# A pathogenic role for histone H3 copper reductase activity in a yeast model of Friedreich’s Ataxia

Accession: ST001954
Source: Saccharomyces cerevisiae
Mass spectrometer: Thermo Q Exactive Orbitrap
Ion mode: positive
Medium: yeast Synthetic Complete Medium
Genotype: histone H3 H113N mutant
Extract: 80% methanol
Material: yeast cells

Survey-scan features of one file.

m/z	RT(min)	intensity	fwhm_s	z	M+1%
124.041	21.86	1.9e4	357	-	-
212.015	21.92	6.5e4	49	-	-
97.992	21.92	4.0e4	367	-	-
212.070	21.92	2.2e4	20	-	-
139.029	21.92	1.5e4	172	-	-
254.064	21.92	9.5e3	126	-	-
251.978	21.97	1.7e4	307	-	-
233.968	21.97	1.4e4	252	-	-
231.116	21.97	9.5e3	94	-	-
212.139	22.03	4.0e4	16	-	-
212.115	22.03	2.6e4	75	-	-
197.009	22.03	2.6e4	208	-	-
142.052	22.03	1.3e4	90	-	-
223.050	22.03	1.0e4	201	-	-
119.040	22.08	1.5e5	333	-	-
173.017	22.08	2.9e4	272	-	-
183.087	22.08	1.7e4	357	-	-
95.040	22.08	1.7e4	231	-	-
122.060	22.08	1.0e4	320	-	-
165.068	22.14	3.0e4	357	-	-
198.962	22.14	1.2e4	218	-	-
103.123	22.14	9.8e3	172	-	-
281.971	22.19	9.8e3	152	-	-
143.049	22.35	1.8e4	258	-	-
174.014	22.35	9.5e3	166	-	-
199.996	22.40	2.6e4	268	-	-
199.015	22.40	1.7e4	288	-	-
145.134	22.40	1.0e4	175	-	-
164.067	22.46	2.6e5	374	-	-
139.018	22.46	1.7e5	371	-	-
174.001	22.46	2.9e4	258	-	-
195.983	22.46	2.7e4	281	-	-
168.044	22.46	1.9e4	143	-	-
142.006	22.46	1.5e4	258	-	-
207.073	22.46	1.5e4	258	-	-
156.003	22.46	1.1e4	218	-	-
269.107	22.46	1.1e4	162	-	-
195.974	22.46	1.0e4	23	-	-
325.960	22.46	1.0e4	168	-	-
198.097	22.46	9.9e3	100	-	-
125.038	22.51	2.5e4	364	-	-
121.019	22.51	2.3e4	238	-	-
123.007	22.51	9.9e3	268	-	-
182.024	22.57	5.6e4	288	-	-
161.129	22.57	1.4e4	474	-	-
124.097	22.57	1.2e4	368	-	-
147.113	22.67	9.0e5	100	1	7
123.041	22.73	2.1e5	374	-	-
141.051	22.73	1.2e5	350	-	-
166.046	22.73	1.1e5	288	-	-
280.121	22.73	1.2e4	26	-	-
124.004	22.73	1.1e4	218	-	-
122.007	22.78	7.5e4	305	-	-
275.091	22.78	6.8e4	241	-	-
120.973	22.78	4.6e4	302	-	-
137.984	22.78	4.3e4	298	-	-
163.033	22.78	3.3e4	288	-	-
186.944	22.78	2.8e4	288	-	-
136.950	22.78	1.3e4	235	-	-
212.060	22.83	1.6e5	48	-	-
212.176	22.83	1.3e5	22	-	-
212.011	22.83	9.6e4	16	-	-
274.057	22.83	5.5e4	237	-	-
841.619	22.83	4.2e4	16	-	-
291.069	22.83	3.6e4	244	-	-
290.035	22.83	2.4e4	231	-	-
400.244	22.89	7.7e5	16	1	22
432.238	22.89	6.3e5	16	1	27
348.311	22.89	3.9e5	16	1	19
331.284	22.89	1.8e5	13	-	-
297.160	22.89	1.7e5	16	1	18
214.099	22.89	1.7e5	32	-	-
212.130	22.89	1.6e5	19	-	-
212.106	22.89	1.4e5	390	-	-
293.222	22.89	1.3e5	13	-	-
212.104	22.89	1.1e5	32	-	-
353.207	22.89	9.8e4	16	1	30
304.248	22.89	8.4e4	13	-	-
288.253	22.89	8.3e4	13	-	-
406.222	22.89	8.3e4	16	-	-
370.233	22.89	8.2e4	19	-	-
329.005	22.89	7.6e4	16	-	-
212.053	22.89	7.5e4	22	-	-
327.008	22.89	7.4e4	16	-	-
215.094	22.89	7.1e4	29	-	-
328.202	22.89	7.1e4	13	-	-
223.097	22.89	6.9e4	16	-	-
290.269	22.89	6.9e4	13	-	-
369.240	22.89	6.9e4	13	-	-
330.217	22.89	6.3e4	13	-	-
423.249	22.89	6.1e4	16	-	-
128.954	22.89	6.0e4	29	-	-
332.279	22.89	5.6e4	13	-	-
256.059	22.89	5.3e4	26	-	-
212.109	22.89	5.2e4	22	-	-
286.201	22.89	4.7e4	16	-	-
841.785	22.89	4.5e4	13	-	-
841.700	22.89	4.4e4	13	-	-
313.190	22.89	4.1e4	13	-	-
841.869	22.89	4.0e4	13	-	-
